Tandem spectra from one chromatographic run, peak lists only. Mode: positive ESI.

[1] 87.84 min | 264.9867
strong (>30%): 264.987 223.978 222.977
medium (5-30%): 224.979 221.993
weak (<5%): 247.972

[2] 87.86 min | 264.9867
strong (>30%): 247.238
medium (5-30%): 247.989 237.261 229.224 222.964 207.086 205.092 191.145 181.141 151.183 104.966
weak (<5%): 221.057 219.122 209.099 167.054 153.125 149.048 137.092

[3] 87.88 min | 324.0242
strong (>30%): 307.217 306.225 265.981 264.989 264.050
medium (5-30%): 305.292 296.213 289.320 282.138 278.264 267.115 263.319 242.975 239.069 212.155 180.087 168.075 164.116

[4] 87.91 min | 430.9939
strong (>30%): 311.294 98.984
medium (5-30%): 343.013 312.298 210.950 208.952 104.992
weak (<5%): 347.877 301.928 276.257 236.777 98.962 98.952 96.998

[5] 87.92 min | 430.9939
strong (>30%): 348.984 320.878 318.878 311.343
medium (5-30%): 422.210 414.359 413.362 389.442 385.353 373.156 371.155 370.191 343.092 341.076 312.294 237.046 208.907 104.869

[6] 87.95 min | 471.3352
strong (>30%): 454.442 453.350 435.255 413.255 411.060 397.319 386.160 383.212
medium (5-30%): 455.350 429.246 412.154 399.177 387.193 359.311 331.318 330.312 297.179 271.330

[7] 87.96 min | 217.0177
strong (>30%): 217.018
medium (5-30%): 173.081 157.935 155.070
weak (<5%): 199.097 181.086 177.008 174.972 174.176 158.947 151.186 115.990 115.924 114.091 111.044 102.133

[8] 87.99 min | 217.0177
strong (>30%): 199.085 173.059 157.078 155.074
medium (5-30%): 200.005 189.145 180.999 176.123 175.105 161.054 158.024 115.003 111.047 58.992
weak (<5%): 211.168 159.090 129.044 121.062

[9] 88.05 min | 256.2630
strong (>30%): 239.237 238.061 196.130
medium (5-30%): 221.057 220.186 215.045 214.179 211.271 200.208 197.964 197.134 195.107 183.100 182.141 180.080 152.973 137.072 97.108

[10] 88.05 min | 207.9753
strong (>30%): 207.976
weak (<5%): 190.156 190.120 166.086 164.162 151.123 150.009 148.113 139.866 132.020 98.096

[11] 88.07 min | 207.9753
strong (>30%): 190.131 180.122 166.010 165.096 152.139 149.005
medium (5-30%): 193.018 191.767 191.093 170.903 166.935 163.008 147.952 137.906 135.927 135.123 123.143 86.970

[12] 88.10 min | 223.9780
strong (>30%): 208.067 207.229 206.129 182.129 163.977 148.032 110.093
medium (5-30%): 205.259 182.995 179.213 167.024 166.168 165.082 163.084 138.184 124.159 115.984 114.027

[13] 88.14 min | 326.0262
strong (>30%): 308.307 267.045 265.984
medium (5-30%): 309.273 307.290 291.181 290.207 284.205 281.204 268.156 265.122 245.066
weak (<5%): 283.131 280.259 269.077 241.214 195.100 193.828

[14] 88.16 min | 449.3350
strong (>30%): 449.339 431.339
medium (5-30%): 432.166 391.208 390.237 389.228 361.387 291.179 290.156 142.162 141.059
weak (<5%): 387.358 367.210 365.214 309.231 308.202 237.215 86.092

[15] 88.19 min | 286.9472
strong (>30%): 177.067 104.992
medium (5-30%): 160.978
weak (<5%): 257.270 204.958 162.157 155.902

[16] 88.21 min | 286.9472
strong (>30%): 269.235 105.027
medium (5-30%): 270.171 259.327 245.101 244.089 241.263 229.039 227.075 226.278 204.970 199.170 185.232 177.165 137.100
weak (<5%): 248.991 155.165 128.994

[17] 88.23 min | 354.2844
strong (>30%): 337.343 336.347 175.102 103.024
medium (5-30%): 319.100 312.309 295.236 294.344 270.065 267.117 223.191
weak (<5%): 320.176 297.144 296.103 282.296 268.328 266.205 121.108

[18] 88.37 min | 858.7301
strong (>30%): 773.846 183.979
medium (5-30%): 841.831 840.768 800.989 800.122 799.181 798.202 782.820 776.564 775.547 715.564 675.234 642.767 599.576 594.987 557.467 541.425

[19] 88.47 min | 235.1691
strong (>30%): 217.144 192.989
medium (5-30%): 194.057 189.230 179.022 175.102
weak (<5%): 218.207 207.193 199.125 191.164 177.038 165.177 153.143 151.126 139.043 123.011 121.086 109.123

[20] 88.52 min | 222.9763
strong (>30%): 205.206
medium (5-30%): 207.018 206.181 185.823 182.079 181.153 179.076 177.127 166.160 165.104 164.059 163.027 151.138 149.072 124.980 123.133
weak (<5%): 209.055 161.107

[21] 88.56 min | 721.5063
strong (>30%): 705.640 704.669 703.674 663.495 661.649 183.977
medium (5-30%): 712.557 676.541 665.542 648.319 639.271 636.265 631.633 597.581 529.436 517.260 436.292 171.120

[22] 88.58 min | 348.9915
strong (>30%): 331.307 289.246
medium (5-30%): 321.320 313.294 307.222 304.276 291.175 288.201 287.279 267.060 262.311 249.288 245.168 234.246 207.115 195.188 187.038 125.042

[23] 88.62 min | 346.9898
strong (>30%): 329.169 289.088
medium (5-30%): 330.176 319.226 312.189 305.164 286.936 275.123 265.027 262.110 213.175 206.031 191.188 187.040 165.158 137.128 135.046 81.041

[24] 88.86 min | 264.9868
strong (>30%): 264.987 223.978 222.977
medium (5-30%): 224.979 221.993

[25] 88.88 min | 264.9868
strong (>30%): 247.252 207.045
medium (5-30%): 248.172 229.210 223.129 222.127 219.203 206.067 205.100 193.144 189.112 181.053 177.117 172.129 163.174 151.100 137.014 109.109

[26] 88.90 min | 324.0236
strong (>30%): 306.230 264.946 263.969
medium (5-30%): 307.189 305.259 288.256 283.055 282.055 267.126 266.048 261.023 250.134 240.009 239.107 223.000 186.983 180.031 123.011

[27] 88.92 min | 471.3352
strong (>30%): 454.418 453.387 413.292 411.291 389.206 387.222 383.237
medium (5-30%): 435.393 412.298 409.236 397.364 386.150 367.207 357.005 339.266 330.373 329.336 271.232

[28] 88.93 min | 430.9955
strong (>30%): 311.294 98.984
medium (5-30%): 343.017 312.299 210.950 208.953 104.992
weak (<5%): 297.920 284.262 274.874 215.048 208.159 149.045 102.866

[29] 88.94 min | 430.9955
strong (>30%): 413.271 320.996 318.978
medium (5-30%): 414.382 404.359 395.324 373.217 371.058 348.971 346.079 343.113 322.012 312.389 311.276 269.067 237.064 208.988 104.941

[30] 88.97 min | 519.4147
strong (>30%): 501.585 459.169
medium (5-30%): 510.872 503.382 502.488 498.265 477.450 462.144 461.101 459.906 457.453 445.442 437.302 435.063 434.120 311.203 267.097 137.008

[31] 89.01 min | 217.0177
strong (>30%): 199.158 175.051 173.035 157.118 155.003
medium (5-30%): 189.183 182.988 176.015 173.931 161.157 157.970 143.074 135.097 129.998 111.040
weak (<5%): 181.133 131.949 129.098

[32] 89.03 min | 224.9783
strong (>30%): 207.115 182.838
medium (5-30%): 208.152 197.069 184.018 179.156 168.105 165.170 151.137 138.089 137.132 123.097 111.054
weak (<5%): 193.087 169.165 155.085 124.065 98.998

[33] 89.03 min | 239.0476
strong (>30%): 197.040 180.995 179.027 162.000 138.000
medium (5-30%): 196.039 195.036 182.154 180.010 156.011 117.971 116.968
weak (<5%): 222.185 221.202 196.168 138.984 124.112 120.975

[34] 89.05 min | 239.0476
strong (>30%): 221.146 197.009 178.982
medium (5-30%): 222.215 203.154 196.006 193.138 182.187 133.073
weak (<5%): 195.115 181.103 180.048 178.107 177.159 165.029 163.205 138.109 124.073

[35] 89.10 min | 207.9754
strong (>30%): 207.976
weak (<5%): 190.836 190.158 190.121 166.086 165.925 111.092

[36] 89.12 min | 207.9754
strong (>30%): 191.213 190.152 180.216 166.989 166.119 116.100
medium (5-30%): 185.021 175.098 149.018 148.000 129.973 126.916 120.052 112.107 107.095 98.016 61.012 58.029

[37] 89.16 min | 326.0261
strong (>30%): 308.243 267.058 266.112
medium (5-30%): 309.340 290.172 269.124 268.075 244.079 220.110 183.235 182.066
weak (<5%): 298.281 284.224 281.285 280.147 265.249 241.067 199.212

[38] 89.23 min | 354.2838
strong (>30%): 337.263 336.323 175.034 103.005
medium (5-30%): 335.270 312.132 296.198 295.053 294.185 266.901
weak (<5%): 322.074 310.240 297.187 285.070 272.051 265.052 258.187 192.052

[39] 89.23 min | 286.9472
strong (>30%): 104.992
medium (5-30%): 177.067
weak (<5%): 205.046 204.958 159.831 155.067

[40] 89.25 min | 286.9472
strong (>30%): 269.195 177.159 104.923
medium (5-30%): 270.166 266.178 258.926 251.192 244.089 237.188 227.086 204.915 197.002 181.081
weak (<5%): 246.099 223.250 152.053 137.033 125.049

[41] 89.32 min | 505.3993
strong (>30%): 497.330 488.491 487.446 445.364
medium (5-30%): 496.287 489.253 462.544 447.249 433.439 423.035 421.177 417.274 406.355 379.307 331.222 263.128 235.288 227.175

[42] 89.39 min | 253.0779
strong (>30%): 235.246 210.990 193.053
medium (5-30%): 236.206 217.197 207.181 196.192 195.096 178.093 169.053 138.157
weak (<5%): 197.219 191.118 181.160 177.117 165.214 151.085 139.111

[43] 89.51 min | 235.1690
strong (>30%): 217.146 192.944
medium (5-30%): 218.128 194.058 179.097 175.130 146.989
weak (<5%): 189.211 178.133 157.042 148.972 138.113 133.078 123.070

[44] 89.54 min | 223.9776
strong (>30%): 207.167 206.155 183.113 167.136 163.934 148.038 124.023 115.981
medium (5-30%): 208.013 188.176 182.143 178.953 177.947 164.818 155.037 152.060 149.025 142.089

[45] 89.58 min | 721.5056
strong (>30%): 705.589 704.614 703.684 702.173 663.420 661.404
medium (5-30%): 693.807 650.967 640.196 636.836 635.817 597.587 575.469 552.537 551.413 539.494 533.351 416.471

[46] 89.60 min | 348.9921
strong (>30%): 331.270
medium (5-30%): 340.855 332.227 308.318 307.214 291.162 289.219 287.165 275.234 267.234 264.101 247.114 213.187 203.128 195.156 186.964 135.142 97.067

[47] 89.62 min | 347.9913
strong (>30%): 268.720 262.259 254.310 185.110 162.020 100.098 95.023

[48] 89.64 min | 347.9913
strong (>30%): 331.261 330.325 329.239 306.180 290.247
medium (5-30%): 318.075 311.213 266.111 262.964 250.200 249.153 239.134 207.222 205.038 199.075 189.192 166.203 163.198

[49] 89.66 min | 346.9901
strong (>30%): 330.204 329.232 305.048 289.086 287.155
medium (5-30%): 319.266 303.029 301.207 273.303 265.073 262.020 259.077 235.276 191.114 186.959 165.036 151.101 116.935

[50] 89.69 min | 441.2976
strong (>30%): 424.426 423.398 383.274 381.344 367.263 315.331
medium (5-30%): 432.922 406.344 382.266 359.291 357.212 356.211 335.223 329.323 311.310 309.298 283.280 209.122

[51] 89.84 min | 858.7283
strong (>30%): 840.765 184.045
medium (5-30%): 841.992 822.681 800.731 799.723 798.690 796.681 774.277 773.249 735.656 692.688 650.182 603.046 589.359 587.818 574.610 560.430

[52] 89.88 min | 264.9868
strong (>30%): 264.987 223.978 222.977
medium (5-30%): 224.979 221.992

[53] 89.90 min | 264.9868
strong (>30%): 247.147
medium (5-30%): 248.054 246.195 237.249 229.209 223.096 219.134 207.151 205.030 193.101 181.150 177.034 173.026 168.982 149.075
weak (<5%): 222.166 191.058 123.114

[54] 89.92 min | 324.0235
strong (>30%): 307.345 306.252 265.055 263.982
medium (5-30%): 307.976 289.273 288.209 277.257 267.054 266.031 249.190 243.089 239.162 206.113 180.100 109.064
weak (<5%): 192.227 187.170

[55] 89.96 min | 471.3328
strong (>30%): 454.303 453.420 413.234 411.223 271.293
medium (5-30%): 428.878 427.298 425.486 412.111 397.291 387.175 386.340 383.397 339.326 331.278 329.347 297.272 219.113

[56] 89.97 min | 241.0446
strong (>30%): 182.992 181.979 181.024 163.997 139.997
medium (5-30%): 199.035 182.008 180.995 177.008 163.969 158.007 140.980 139.968
weak (<5%): 199.989 187.003 162.985 141.965 122.971

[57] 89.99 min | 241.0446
strong (>30%): 223.149 181.945 181.032
medium (5-30%): 224.140 205.218 182.951
weak (<5%): 200.110 199.095 198.134 195.173 185.191 180.212 179.205 177.162 123.056 111.124

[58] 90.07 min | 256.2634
strong (>30%): 239.196 238.104 196.199
medium (5-30%): 221.230 220.237 215.087 214.207 213.244 197.128 195.116 188.084 180.995 180.091 174.961 154.139 152.128 108.992 87.926

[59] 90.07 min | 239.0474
strong (>30%): 197.040 196.039 180.995 179.027 138.000
medium (5-30%): 195.036 182.154 180.010 162.000 156.010 117.971 116.968
weak (<5%): 222.186 196.169 138.984 133.085 124.112

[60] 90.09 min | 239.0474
strong (>30%): 221.176 197.057 179.000
medium (5-30%): 222.211 196.064 182.105 181.082 180.088 133.074
weak (<5%): 211.234 203.243 195.116 177.222 175.202 169.190 165.115 139.128 89.087

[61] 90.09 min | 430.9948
strong (>30%): 311.294 98.984
medium (5-30%): 343.014 210.950 208.953 104.992
weak (<5%): 293.188 269.795

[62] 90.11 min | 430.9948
strong (>30%): 413.418 320.878 318.951 311.283
medium (5-30%): 414.285 388.029 373.146 371.086 370.455 349.015 346.075 343.011 342.085 321.905 319.726 312.274 210.919 208.941

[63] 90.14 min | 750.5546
strong (>30%): 732.666 690.359 390.332 364.270
medium (5-30%): 733.542 715.395 714.478 693.070 687.581 669.319 668.645 665.300 663.300 608.236 607.477 600.382 577.367 414.298

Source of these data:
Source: Homo sapiens
MS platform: LTQ Orbitrap Velos
Study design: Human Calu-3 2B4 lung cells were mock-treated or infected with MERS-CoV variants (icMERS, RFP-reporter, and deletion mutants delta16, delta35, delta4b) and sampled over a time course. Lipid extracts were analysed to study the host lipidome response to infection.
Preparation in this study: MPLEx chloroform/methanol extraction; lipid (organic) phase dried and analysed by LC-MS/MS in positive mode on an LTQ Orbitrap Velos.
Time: 0 hours
Material: Calu-3 2B4 cells
Method: lipidomics, positive mode
Treatment: mock infection
Data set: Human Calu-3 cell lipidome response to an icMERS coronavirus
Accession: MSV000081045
